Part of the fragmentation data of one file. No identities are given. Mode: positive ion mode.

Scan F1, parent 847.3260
Peak;Mass;Abundance
1;782.569;53
2;760.585;39
3;753.502;45
4;715.554;53
5;709.475;53
6;665.449;53
7;621.423;46
8;577.396;47
9;533.371;47
10;489.344;40
11;445.317;33
12;415.190;53
13;185.077;35
14;184.074;999
15;172.117;128
16;116.053;245
17;102.128;507
18;57.071;296

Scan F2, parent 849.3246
Peak;Mass;Abundance
1;782.569;53
2;760.585;39
3;753.502;45
4;709.475;53
5;665.449;53
6;621.423;46
7;577.396;47
8;533.371;47
9;489.344;40
10;445.317;33
11;415.190;53
12;185.077;35
13;184.074;999
14;172.117;128
15;116.053;245
16;102.128;507
17;71.086;29
18;57.071;296

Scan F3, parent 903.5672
Peak;Mass;Abundance
1;893.723;107
2;885.709;76
3;883.701;65
4;877.728;999
5;867.709;87
6;839.710;115
7;803.601;58
8;775.573;54
9;701.550;176
10;671.527;57
11;669.433;89
12;615.148;119
13;498.314;63
14;371.165;613
15;158.965;55
16;130.160;205
17;74.097;269
18;59.058;251

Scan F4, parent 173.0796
Peak;Mass;Abundance
1;156.139;46
2;133.087;53
3;130.160;49
4;117.057;54
5;116.053;817
6;100.076;40
7;89.060;93
8;85.102;84
9;73.047;41
10;71.086;92
11;69.070;44
12;59.991;62
13;58.070;27
14;57.071;999
15;55.055;29

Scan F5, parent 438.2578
Peak;Mass;Abundance
1;415.190;178
2;401.291;68
3;355.072;84
4;173.120;46
5;172.117;426
6;156.139;46
7;133.087;53
8;130.160;49
9;117.057;64
10;116.053;817
11;100.076;48
12;89.060;93
13;85.102;56
14;73.047;41
15;71.086;92
16;69.070;44
17;59.991;62
18;57.071;999

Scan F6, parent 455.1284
Peak;Mass;Abundance
1;415.190;54
2;401.291;21
3;355.072;26
4;185.078;35
5;184.074;999
6;172.117;130
7;116.053;249
8;89.060;28
9;71.086;28
10;57.071;304

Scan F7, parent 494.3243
Peak;Mass;Abundance
1;489.344;75
2;445.317;63
3;415.190;101
4;401.291;45
5;367.283;20
6;355.072;47
7;173.120;26
8;172.117;241
9;117.057;36
10;116.053;461
11;103.132;43
12;102.128;999
13;73.047;23
14;59.991;35
15;57.071;564

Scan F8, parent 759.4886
Peak;Mass;Abundance
1;753.502;48
2;715.553;58
3;709.475;55
4;685.440;80
5;665.449;57
6;621.423;50
7;577.396;49
8;533.371;50
9;489.344;40
10;445.317;34
11;415.190;54
12;371.164;43
13;185.078;35
14;184.074;999
15;172.117;130
16;116.053;249
17;102.128;539
18;57.071;304

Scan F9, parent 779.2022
Peak;Mass;Abundance
1;753.502;85
2;715.553;108
3;709.475;102
4;685.440;148
5;665.449;105
6;621.423;89
7;577.396;90
8;533.371;92
9;489.344;75
10;445.317;63
11;415.190;101
12;371.164;81
13;172.117;241
14;116.053;461
15;102.128;999
16;85.102;48
17;71.086;52
18;57.071;564

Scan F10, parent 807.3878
Peak;Mass;Abundance
1;797.530;21
2;782.569;55
3;760.584;40
4;753.502;48
5;577.396;49
6;533.371;50
7;445.317;34
8;415.190;54
9;401.291;24
10;355.072;26
11;185.078;35
12;184.074;999
13;172.117;130
14;116.053;249
15;89.060;28
16;85.102;26
17;71.086;28
18;57.071;304

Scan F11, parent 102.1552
Peak;Mass;Abundance
1;59.991;999
2;58.070;451
3;57.035;23
4;55.055;469

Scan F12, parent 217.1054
Peak;Mass;Abundance
1;185.078;35
2;184.074;999
3;172.117;128
4;157.084;23
5;116.053;242
6;103.132;22
7;102.128;553
8;89.060;29
9;85.102;27
10;71.086;28
11;57.071;304

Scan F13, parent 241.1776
Peak;Mass;Abundance
1;157.084;44
2;133.087;27
3;130.160;26
4;103.132;40
5;102.128;999
6;100.077;23
7;89.061;53
8;85.102;44
9;83.086;28
10;74.097;35
11;73.047;22
12;71.086;52
13;69.071;25
14;59.060;28

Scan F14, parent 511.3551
Peak;Mass;Abundance
1;417.186;177
2;267.000;42
3;214.253;29
4;186.223;41
5;177.114;40
6;133.087;572
7;118.050;238
8;109.102;41
9;97.102;95
10;95.086;158
11;89.060;999
12;85.065;621
13;81.032;186
14;71.086;943
15;69.070;457

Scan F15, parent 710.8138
Peak;Mass;Abundance
1;685.440;78
2;665.449;57
3;621.423;52
4;577.397;51
5;533.370;51
6;489.344;41
7;445.317;34
8;415.190;54
9;371.164;44
10;185.078;35
11;184.074;999
12;172.117;128
13;116.053;242
14;102.128;553
15;89.060;29
16;85.102;27
17;71.086;28
18;57.071;304

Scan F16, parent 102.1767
Peak;Mass;Abundance
1;100.077;42
2;83.086;55
3;83.061;29
4;74.097;68
5;59.991;61
6;58.070;27
7;57.071;999
8;55.055;30

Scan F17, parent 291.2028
Peak;Mass;Abundance
1;185.077;36
2;184.074;999
3;172.117;124
4;157.085;26
5;116.053;234
6;103.132;24
7;102.128;587
8;89.060;29
9;85.102;25
10;83.061;26
11;74.097;21
12;71.086;30
13;59.059;20
14;57.071;302

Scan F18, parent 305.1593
Peak;Mass;Abundance
1;172.117;212
2;157.085;45
3;156.139;22
4;133.087;27
5;130.160;25
6;116.053;398
7;103.132;41
8;102.128;999
9;100.077;22
10;89.060;49
11;85.102;43
12;83.086;29
13;74.097;35
14;73.048;21
15;71.086;51
16;69.071;23
17;59.059;34
18;57.071;515

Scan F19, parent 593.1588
Peak;Mass;Abundance
1;577.397;89
2;550.629;49
3;533.370;89
4;489.343;74
5;445.317;62
6;415.190;83
7;401.290;43
8;355.072;47
9;172.117;212
10;157.085;45
11;117.056;28
12;116.053;398
13;103.132;41
14;102.128;999
15;83.061;44
16;74.097;35
17;71.086;51
18;59.991;31

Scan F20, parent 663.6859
Peak;Mass;Abundance
1;621.423;55
2;577.397;52
3;550.629;29
4;533.370;52
5;489.343;44
6;445.317;36
7;415.190;49
8;371.164;49
9;355.072;27
10;284.296;27
11;185.077;36
12;184.074;999
13;172.117;124
14;116.053;234
15;102.128;587
16;89.060;29
17;71.086;30
18;57.071;302

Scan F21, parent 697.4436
Peak;Mass;Abundance
1;665.449;102
2;621.423;94
3;577.397;89
4;550.629;49
5;533.370;89
6;489.343;74
7;445.317;62
8;415.190;76
9;401.290;43
10;355.072;43
11;284.296;45
12;172.117;212
13;117.056;32
14;116.053;398
15;103.132;41
16;102.128;999
17;83.061;44
18;59.991;31

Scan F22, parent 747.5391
Peak;Mass;Abundance
1;715.553;65
2;709.476;53
3;445.317;30
4;415.190;49
5;401.290;25
6;355.072;25
7;185.077;36
8;184.074;999
9;172.117;124
10;116.053;234
11;89.060;29
12;83.061;26
13;71.086;30
14;57.071;302

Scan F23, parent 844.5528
Peak;Mass;Abundance
1;841.557;28
2;797.531;34
3;753.502;48
4;709.476;56
5;665.449;60
6;621.423;55
7;577.397;52
8;533.370;52
9;489.343;44
10;445.317;36
11;355.072;27
12;185.077;36
13;184.074;999
14;157.085;26
15;102.128;587
16;89.060;29
17;83.061;26
18;57.071;302

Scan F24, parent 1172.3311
Peak;Mass;Abundance
1;1003.255;59
2;903.744;253
3;877.727;135
4;871.579;148
5;715.552;110
6;709.476;93
7;685.439;152
8;665.449;102
9;621.423;92
10;577.397;88
11;550.630;51
12;533.370;88
13;489.344;73
14;445.317;61
15;371.164;81
16;355.073;46
17;157.085;45
18;102.128;999

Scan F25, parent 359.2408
Peak;Mass;Abundance
1;355.073;46
2;284.296;59
3;173.120;20
4;172.117;195
5;157.085;45
6;116.053;360
7;103.132;43
8;102.128;999
9;74.097;35
10;59.991;28

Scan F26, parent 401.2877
Peak;Mass;Abundance
1;401.291;43
2;355.073;46
3;284.296;59
4;173.120;20
5;172.117;195
6;117.057;26
7;116.053;360
8;103.132;43
9;102.128;999
10;85.102;29
11;83.086;28
12;73.048;20
13;71.086;51
14;69.071;21
15;59.991;28

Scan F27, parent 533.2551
Peak;Mass;Abundance
1;489.344;45
2;445.317;38
3;415.190;47
4;401.291;27
5;371.164;50
6;355.073;29
7;185.078;35
8;184.074;999
9;172.117;120
10;157.085;28
11;116.053;222
12;103.132;26
13;102.128;618
14;89.060;29
15;85.102;26
16;71.086;32
17;59.060;23
18;57.071;293

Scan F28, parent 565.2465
Peak;Mass;Abundance
1;533.370;88
2;489.344;73
3;445.317;61
4;401.291;43
5;355.073;46
6;284.296;50
7;172.117;195
8;157.085;45
9;130.160;24
10;116.053;360
11;103.132;43
12;102.128;999
13;74.097;35

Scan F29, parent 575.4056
Peak;Mass;Abundance
1;550.630;32
2;533.370;55
3;489.344;45
4;445.317;38
5;415.190;47
6;401.291;27
7;371.164;51
8;355.073;29
9;185.078;36
10;184.074;999
11;172.117;120
12;157.085;28
13;116.053;222
14;102.128;618
15;89.060;29
16;83.061;27
17;71.086;32
18;57.071;293

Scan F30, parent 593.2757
Peak;Mass;Abundance
1;577.397;55
2;550.630;32
3;533.370;55
4;489.344;45
5;445.317;38
6;415.190;43
7;371.164;51
8;355.073;29
9;284.296;36
10;185.078;35
11;184.074;999
12;172.117;120
13;157.085;28
14;116.053;222
15;102.128;618
16;89.060;29
17;71.086;32
18;57.071;293

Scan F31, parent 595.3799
Peak;Mass;Abundance
1;577.397;186
2;564.354;36
3;550.630;108
4;542.341;37
5;533.370;186
6;520.328;34
7;489.344;154
8;445.317;128
9;416.193;39
10;401.291;91
11;367.283;36
12;173.120;43
13;117.057;44
14;83.061;93
15;73.048;42
16;59.991;60
17;57.071;999
18;55.055;31

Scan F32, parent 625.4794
Peak;Mass;Abundance
1;625.487;36
2;621.423;92
3;577.397;88
4;533.370;88
5;489.344;73
6;445.317;61
7;401.291;43
8;117.057;21
9;102.128;999
10;83.061;44
11;73.048;20
12;71.086;51
13;69.071;21
14;59.060;37
15;57.071;475

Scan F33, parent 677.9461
Peak;Mass;Abundance
1;625.397;105
2;615.148;322
3;608.381;168
4;586.869;68
5;564.643;55
6;550.630;874
7;542.843;162
8;498.817;56
9;498.315;187
10;284.296;999
11;158.965;186
12;157.085;770
13;147.066;91
14;107.967;76
15;90.978;95
16;88.076;151
17;83.061;269
18;60.056;158

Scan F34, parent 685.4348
Peak;Mass;Abundance
1;685.439;152
2;665.449;102
3;621.423;92
4;577.397;88
5;550.630;51
6;533.370;88
7;489.344;73
8;445.317;61
9;415.190;57
10;401.291;43
11;355.073;46
12;284.296;59
13;172.117;195
14;157.085;45
15;116.053;360
16;103.132;43
17;102.128;999
18;59.060;37

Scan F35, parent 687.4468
Peak;Mass;Abundance
1;687.446;171
2;671.523;148
3;655.528;22
4;615.480;24
5;541.127;52
6;309.280;30
7;285.299;178
8;71.086;999

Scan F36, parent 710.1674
Peak;Mass;Abundance
1;707.178;29
2;685.439;104
3;666.453;23
4;625.487;36
5;622.427;21
6;415.190;69
7;172.117;195
8;156.139;21
9;130.160;24
10;117.057;31
11;116.053;360
12;103.132;43
13;102.128;999
14;100.077;24
15;83.061;44
16;74.097;35
17;59.991;28
18;57.071;475

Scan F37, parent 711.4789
Peak;Mass;Abundance
1;709.476;209
2;685.439;320
3;665.449;214
4;625.487;79
5;621.423;195
6;577.397;186
7;550.630;108
8;533.370;186
9;489.344;154
10;445.317;128
11;415.190;160
12;401.291;91
13;355.073;98
14;103.132;90
15;89.060;99
16;83.061;93
17;71.086;108
18;57.071;999

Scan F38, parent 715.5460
Peak;Mass;Abundance
1;715.552;110
2;709.476;100
3;685.439;152
4;665.449;102
5;621.423;92
6;577.397;88
7;550.630;51
8;533.370;88
9;489.344;73
10;445.317;61
11;415.190;69
12;371.164;81
13;355.073;46
14;284.296;59
15;172.117;195
16;116.053;360
17;102.128;999
18;57.071;475

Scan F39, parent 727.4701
Peak;Mass;Abundance
1;715.552;110
2;709.476;100
3;685.439;152
4;665.449;102
5;621.423;92
6;577.397;88
7;550.630;51
8;533.370;88
9;489.344;73
10;445.317;61
11;415.190;76
12;371.164;81
13;284.296;59
14;172.117;195
15;157.085;45
16;116.053;360
17;102.128;999
18;83.061;44

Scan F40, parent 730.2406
Peak;Mass;Abundance
1;715.552;110
2;709.476;93
3;685.439;152
4;665.449;96
5;625.487;36
6;621.423;89
7;577.397;88
8;533.370;88
9;489.344;73
10;445.317;61
11;401.291;37
12;355.073;46
13;157.085;45
14;103.132;43
15;102.128;999
16;83.061;44
17;74.097;35
18;71.086;51

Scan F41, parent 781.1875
Peak;Mass;Abundance
1;715.552;110
2;709.476;93
3;685.439;152
4;665.449;102
5;621.423;92
6;577.397;88
7;533.370;88
8;489.344;73
9;445.317;61
10;415.190;76
11;401.291;43
12;355.073;46
13;172.117;195
14;116.053;360
15;103.132;43
16;102.128;999
17;83.061;44
18;57.071;475

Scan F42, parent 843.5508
Peak;Mass;Abundance
1;841.557;47
2;753.503;55
3;715.552;110
4;709.476;100
5;685.439;152
6;665.449;102
7;621.423;92
8;577.397;88
9;550.630;51
10;533.370;88
11;489.344;73
12;445.317;61
13;415.190;76
14;371.164;83
15;284.296;59
16;172.117;195
17;116.053;360
18;102.128;999

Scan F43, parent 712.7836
Peak;Mass;Abundance
1;232.898;84
2;218.922;68
3;216.925;294
4;206.895;20
5;177.026;25
6;150.015;42
7;120.005;25
8;112.896;59
9;98.920;85
10;96.923;318
11;82.946;198
12;80.949;999

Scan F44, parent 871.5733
Peak;Mass;Abundance
1;871.579;152
2;701.548;24
3;685.439;152
4;371.164;83
5;355.073;46
6;172.117;195
7;157.085;45
8;130.160;24
9;116.053;360
10;103.132;43
11;102.128;999
12;74.097;35
13;59.060;37

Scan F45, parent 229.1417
Peak;Mass;Abundance
1;172.117;175
2;130.160;26
3;116.053;320
4;103.132;43
5;102.128;999
6;83.086;30
7;74.097;34

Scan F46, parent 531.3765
Peak;Mass;Abundance
1;489.344;74
2;445.317;60
3;401.291;42
4;371.164;84
5;355.072;41
6;130.160;26
7;103.132;43
8;102.128;999
9;85.102;29
10;83.061;45
11;74.097;34
12;71.086;48
13;69.071;21
14;59.060;35

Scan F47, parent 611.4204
Peak;Mass;Abundance
1;577.397;86
2;550.630;53
3;533.370;87
4;489.344;74
5;445.317;60
6;415.190;51
7;401.291;42
8;371.164;86
9;355.072;44
10;172.117;175
11;157.084;47
12;116.053;320
13;103.132;43
14;102.128;999
15;83.061;45
16;74.097;34
17;59.060;35
18;57.071;439

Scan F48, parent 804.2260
Peak;Mass;Abundance
1;715.551;111
2;685.440;157
3;665.449;102
4;621.423;91
5;577.397;86
6;550.630;53
7;533.370;69
8;489.344;74
9;445.317;60
10;415.190;61
11;401.291;37
12;284.296;55
13;172.117;175
14;157.084;47
15;116.053;320
16;103.132;43
17;102.128;999
18;57.071;439

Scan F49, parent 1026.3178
Peak;Mass;Abundance
1;1003.255;60
2;871.579;145
3;797.530;57
4;753.502;53
5;715.552;108
6;709.475;97
7;685.440;156
8;665.449;103
9;621.423;92
10;577.397;87
11;550.630;54
12;533.370;89
13;489.344;76
14;445.317;59
15;284.296;67
16;172.117;155
17;116.053;278
18;102.128;999

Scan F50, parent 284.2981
Peak;Mass;Abundance
1;284.296;44
2;185.078;35
3;184.074;999
4;172.117;102
5;116.053;183
6;103.132;29
7;102.128;658
8;89.060;29
9;85.102;28
10;74.097;22
11;71.086;31
12;57.071;262

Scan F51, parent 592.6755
Peak;Mass;Abundance
1;577.397;87
2;550.630;54
3;533.370;89
4;489.344;76
5;445.317;59
6;401.291;43
7;371.164;87
8;355.072;45
9;284.296;67
10;172.117;155
11;157.085;46
12;130.160;26
13;116.053;278
14;103.132;43
15;102.128;999
16;83.086;28
17;74.097;34
18;59.060;35

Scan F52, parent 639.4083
Peak;Mass;Abundance
1;625.484;38
2;621.423;92
3;577.397;87
4;550.630;54
5;533.370;89
6;489.344;76
7;445.317;59
8;401.291;43
9;355.072;45
10;157.085;46
11;103.132;43
12;102.128;999
13;85.102;29
14;83.061;45
15;74.097;34
16;71.086;47
17;69.071;22

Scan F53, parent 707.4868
Peak;Mass;Abundance
1;685.440;156
2;665.449;103
3;621.423;92
4;577.397;87
5;550.630;54
6;533.370;89
7;489.344;76
8;445.317;59
9;415.190;51
10;371.164;85
11;355.072;45
12;284.296;56
13;172.117;155
14;157.085;46
15;116.053;278
16;102.128;999
17;83.061;45
18;57.071;398

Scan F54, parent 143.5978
Peak;Mass;Abundance
1;129.103;21
2;110.072;32
3;84.960;999
4;84.045;22
5;70.066;81
6;68.983;171
7;57.071;23

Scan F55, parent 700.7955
Peak;Mass;Abundance
1;232.898;84
2;218.922;68
3;216.925;294
4;177.026;25
5;150.015;42
6;122.925;26
7;120.005;25
8;98.920;85
9;96.923;318
10;82.946;198
11;80.949;999

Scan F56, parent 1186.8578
Peak;Mass;Abundance
1;808.586;818
2;804.576;218
3;787.603;134
4;784.583;140
5;781.196;321
6;780.555;357
7;760.584;999
8;756.544;51
9;749.513;129
10;746.592;48
11;732.556;150
12;721.480;77
13;707.176;391
14;575.502;52
15;146.983;198
16;95.087;102
17;86.097;231
18;81.032;91

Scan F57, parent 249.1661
Peak;Mass;Abundance
1;172.117;136
2;157.085;45
3;130.160;26
4;116.053;235
5;103.132;43
6;102.128;999
7;85.102;28
8;83.061;46
9;74.097;34
10;71.086;47
11;69.071;22
12;59.060;37
13;57.071;351

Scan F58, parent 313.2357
Peak;Mass;Abundance
1;284.296;191
2;281.053;37
3;117.056;21
4;85.102;86
5;83.086;88
6;73.047;46
7;71.086;142
8;59.991;41
9;58.069;39
10;57.071;999
11;55.055;30

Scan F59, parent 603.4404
Peak;Mass;Abundance
1;577.397;65
2;550.629;47
3;533.370;63
4;489.344;52
5;445.317;43
6;401.291;30
7;284.296;40
8;185.077;34
9;184.074;999
10;157.084;36
11;103.132;32
12;102.128;760
13;89.060;24
14;83.061;33
15;74.097;27
16;71.086;30

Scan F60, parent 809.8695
Peak;Mass;Abundance
1;797.530;55
2;753.503;52
3;715.553;109
4;709.475;98
5;685.440;157
6;665.448;101
7;621.423;88
8;577.396;87
9;550.630;58
10;533.370;88
11;489.344;72
12;445.317;60
13;371.164;89
14;172.117;111
15;157.084;48
16;116.053;195
17;102.128;999
18;83.061;46

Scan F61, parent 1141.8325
Peak;Mass;Abundance
1;1003.256;63
2;871.579;147
3;753.502;51
4;715.553;103
5;709.475;98
6;685.440;145
7;665.449;101
8;621.422;90
9;577.397;86
10;550.629;61
11;533.370;90
12;489.344;74
13;445.317;60
14;284.296;71
15;172.117;98
16;116.053;166
17;102.128;999
18;57.071;285

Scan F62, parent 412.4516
Peak;Mass;Abundance
1;401.291;28
2;355.072;28
3;284.296;42
4;185.078;35
5;184.074;999
6;157.085;32
7;103.132;28
8;102.128;682
9;89.060;27
10;74.097;23
11;71.086;31

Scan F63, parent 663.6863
Peak;Mass;Abundance
1;621.422;61
2;577.397;59
3;550.629;42
4;533.370;61
5;489.344;51
6;445.317;41
7;401.291;28
8;371.165;63
9;355.072;28
10;284.296;49
11;185.078;35
12;184.074;999
13;157.085;32
14;103.132;28
15;102.128;682
16;89.060;27
17;85.102;28
18;71.086;31

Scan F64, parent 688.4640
Peak;Mass;Abundance
1;608.381;33
2;586.368;39
3;564.857;29
4;564.354;52
5;542.341;62
6;520.328;62
7;156.139;48
8;100.077;55
9;85.102;90
10;71.086;161
11;69.071;70
12;58.069;40
13;57.071;999

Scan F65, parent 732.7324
Peak;Mass;Abundance
1;242.927;49
2;232.898;63
3;226.953;298
4;218.922;51
5;216.925;223
6;174.939;20
7;158.965;223
8;150.015;32
9;112.896;45
10;106.951;112
11;98.920;65
12;96.923;241
13;90.977;999
14;82.946;150
15;80.949;757

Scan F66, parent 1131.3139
Peak;Mass;Abundance
1;1003.255;44
2;871.579;108
3;797.530;37
4;782.570;70
5;760.583;38
6;753.502;60
7;715.551;73
8;709.475;66
9;685.440;108
10;665.449;71
11;621.423;64
12;577.397;60
13;533.370;62
14;489.344;51
15;445.317;43
16;185.078;34
17;184.074;999
18;102.128;701

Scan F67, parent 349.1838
Peak;Mass;Abundance
1;284.296;67
2;172.117;81
3;157.084;47
4;116.053;136
5;103.132;42
6;102.128;999
7;83.086;27
8;57.071;251

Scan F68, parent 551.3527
Peak;Mass;Abundance
1;542.842;35
2;542.341;68
3;533.371;341
4;520.830;29
5;520.328;66
6;498.315;39
7;489.344;281
8;445.318;226
9;415.190;84
10;401.291;156
11;285.299;35
12;281.052;40
13;221.085;45
14;83.061;176
15;73.047;49
16;58.068;45
17;57.071;999
18;55.055;28

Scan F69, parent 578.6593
Peak;Mass;Abundance
1;550.629;43
2;533.371;63
3;489.344;52
4;445.318;42
5;401.291;29
6;371.165;65
7;355.072;29
8;284.296;47
9;185.078;35
10;184.074;999
11;157.085;32
12;103.132;29
13;102.128;703
14;89.061;28
15;85.102;28
16;71.086;31
17;59.060;28
18;57.071;186

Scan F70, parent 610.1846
Peak;Mass;Abundance
1;577.397;86
2;550.630;63
3;533.370;88
4;489.344;73
5;445.317;61
6;415.189;20
7;401.290;41
8;355.072;39
9;284.296;67
10;172.117;81
11;157.084;47
12;116.053;136
13;103.132;42
14;102.128;999
15;83.061;45
16;57.071;251

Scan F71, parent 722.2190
Peak;Mass;Abundance
1;715.553;72
2;709.475;66
3;685.440;108
4;665.449;71
5;621.423;62
6;577.397;60
7;550.629;43
8;533.371;63
9;489.344;52
10;445.318;42
11;371.165;65
12;284.296;47
13;185.078;35
14;184.074;999
15;157.085;32
16;103.132;29
17;102.128;703
18;71.086;31

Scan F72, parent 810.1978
Peak;Mass;Abundance
1;797.531;54
2;753.502;51
3;715.553;101
4;709.475;93
5;685.440;154
6;665.449;101
7;621.423;89
8;577.397;86
9;550.629;61
10;533.371;90
11;489.344;74
12;445.318;60
13;284.296;67
14;172.117;89
15;157.085;45
16;116.053;145
17;102.128;999
18;83.061;47

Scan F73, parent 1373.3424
Peak;Mass;Abundance
1;903.744;217
2;877.728;113
3;871.580;108
4;782.571;71
5;753.502;53
6;715.551;73
7;709.475;67
8;685.440;111
9;665.449;69
10;621.423;65
11;577.397;61
12;550.630;46
13;533.370;62
14;489.343;52
15;371.165;72
16;284.296;46
17;184.074;999
18;102.128;714

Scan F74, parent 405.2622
Peak;Mass;Abundance
1;401.290;30
2;355.072;27
3;185.078;35
4;184.074;999
5;172.117;55
6;116.053;92
7;103.132;29
8;102.128;714
9;89.060;27
10;57.071;173
